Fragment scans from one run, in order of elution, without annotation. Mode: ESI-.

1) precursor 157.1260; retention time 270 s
59.0138 999

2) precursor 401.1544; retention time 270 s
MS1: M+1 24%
72.0455 69
74.0232 207
88.0387 187
98.0236 29
116.0332 681
130.0874 29
146.0804 49
160.0627 999
218.1044 106
401.1542 29

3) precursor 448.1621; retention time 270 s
88.0386 348
142.0512 193
187.0444 113
217.0492 99
218.1021 999
246.0718 204
247.0625 443
347.1140 307
348.1095 353
448.1572 116

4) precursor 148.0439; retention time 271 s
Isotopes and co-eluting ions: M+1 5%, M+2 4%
46.9975 999

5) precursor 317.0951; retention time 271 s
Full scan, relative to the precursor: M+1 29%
46.9956 700
74.0256 123
88.0426 164
95.9726 82
96.0111 123
99.0585 82
100.0398 123
130.0873 999
148.0433 625
186.0465 123

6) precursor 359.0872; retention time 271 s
59.0159 45
72.0431 178
74.0244 880
98.0235 91
116.0331 999
130.0825 68
160.0626 869
187.0483 68
217.0533 45
247.0581 68

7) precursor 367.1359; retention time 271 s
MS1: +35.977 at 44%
58.0335 29
74.0244 63
88.0439 21
102.0597 99
116.0376 21
146.0463 999
160.0590 29
187.0425 21

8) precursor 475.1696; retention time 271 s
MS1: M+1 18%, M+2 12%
71.0151 29
88.0426 342
146.0803 112
218.1042 999
219.1014 29

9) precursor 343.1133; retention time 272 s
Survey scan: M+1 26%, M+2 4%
46.9966 66
72.0431 98
74.0244 516
98.0263 164
115.0891 66
116.0316 694
130.0889 131
148.0417 164
160.0644 999
212.1012 66

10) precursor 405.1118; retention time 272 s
59.0149 40
71.0128 81
85.0078 40
88.0373 999
146.0838 275
148.0434 81
160.0627 162
218.1063 991
288.0902 81
305.0710 81

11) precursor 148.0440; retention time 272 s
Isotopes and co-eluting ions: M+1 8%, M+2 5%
46.9975 999

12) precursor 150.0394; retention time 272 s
46.9975 152
47.9949 61
48.9920 999
61.9930 30

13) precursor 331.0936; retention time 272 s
46.9956 41
59.0160 41
72.0455 203
74.0280 367
88.0400 41
98.0277 305
116.0361 999
130.0905 81
148.0382 122
160.0609 557

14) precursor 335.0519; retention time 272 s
46.9966 999
96.0098 23
100.0399 140
114.0438 23
116.0301 35
148.0417 753
160.0698 23

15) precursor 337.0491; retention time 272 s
46.9946 334
48.9950 267
59.0138 133
100.0357 67
100.0441 67
148.0468 999
150.0384 133

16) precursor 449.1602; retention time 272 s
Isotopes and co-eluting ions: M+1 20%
83.0128 167
85.0065 52
142.0496 252
145.0310 281
187.0388 210
217.0493 221
228.0684 138
247.0604 999
348.1123 680
449.1574 253

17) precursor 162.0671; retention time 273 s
61.9886 500
74.0256 999
75.0276 500
76.0253 500
76.0314 999
76.0363 999
98.0291 500

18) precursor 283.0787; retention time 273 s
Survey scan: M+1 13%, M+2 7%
61.9886 999

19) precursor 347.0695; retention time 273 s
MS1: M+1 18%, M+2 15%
72.0455 645
74.0232 999
84.0132 95
98.0236 190
116.0362 929
126.0217 143
148.0434 190
156.0352 143
160.0627 984
246.0676 143

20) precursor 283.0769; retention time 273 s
61.9875 999

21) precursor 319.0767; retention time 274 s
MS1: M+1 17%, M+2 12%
46.9956 999
61.9886 164
88.0400 56
98.0236 37
100.0385 75
130.0874 37
146.0787 37
148.0451 919

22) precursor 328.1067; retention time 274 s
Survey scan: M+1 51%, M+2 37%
46.9946 610
59.0171 300
71.0152 342
74.0268 57
89.0263 699
100.0371 57
113.0272 114
130.0874 85
148.0468 999
183.1486 85

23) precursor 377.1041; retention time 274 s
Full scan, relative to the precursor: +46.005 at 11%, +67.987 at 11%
46.9946 25
89.0236 25
100.0399 48
101.0247 33
119.0310 41
142.0497 25
148.0434 999

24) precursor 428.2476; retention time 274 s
74.0280 666
116.0695 666
130.0681 666
130.0874 666
144.0749 666
148.0400 666
160.0538 999
160.0663 999
208.0607 666
218.1064 666

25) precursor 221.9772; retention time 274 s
46.9985 999
59.0117 250
93.0467 250
148.0434 500

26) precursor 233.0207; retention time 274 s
46.9966 118
59.0149 118
61.9875 999
78.9579 59
130.0906 118
148.0417 59

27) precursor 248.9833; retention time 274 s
46.9946 90
61.9875 999
233.1511 45

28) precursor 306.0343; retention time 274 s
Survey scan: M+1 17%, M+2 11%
41.9989 116
46.9966 999
58.9944 116
59.0117 232
61.9930 232
71.0104 116
84.0106 116
131.0443 116
143.0680 116
148.0451 579

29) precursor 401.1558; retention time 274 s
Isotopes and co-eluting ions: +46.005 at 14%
59.0160 46
89.0223 37
100.0385 103
116.0362 37
119.0341 75
148.0451 999
160.0627 57
180.0677 53
218.0981 27

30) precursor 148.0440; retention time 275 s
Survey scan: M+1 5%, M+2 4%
46.9985 999

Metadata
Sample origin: Homo sapiens
Acquired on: ABI Sciex 6600 TripleTOF
Genotype: wild type
Material: Cultured cells
Strain: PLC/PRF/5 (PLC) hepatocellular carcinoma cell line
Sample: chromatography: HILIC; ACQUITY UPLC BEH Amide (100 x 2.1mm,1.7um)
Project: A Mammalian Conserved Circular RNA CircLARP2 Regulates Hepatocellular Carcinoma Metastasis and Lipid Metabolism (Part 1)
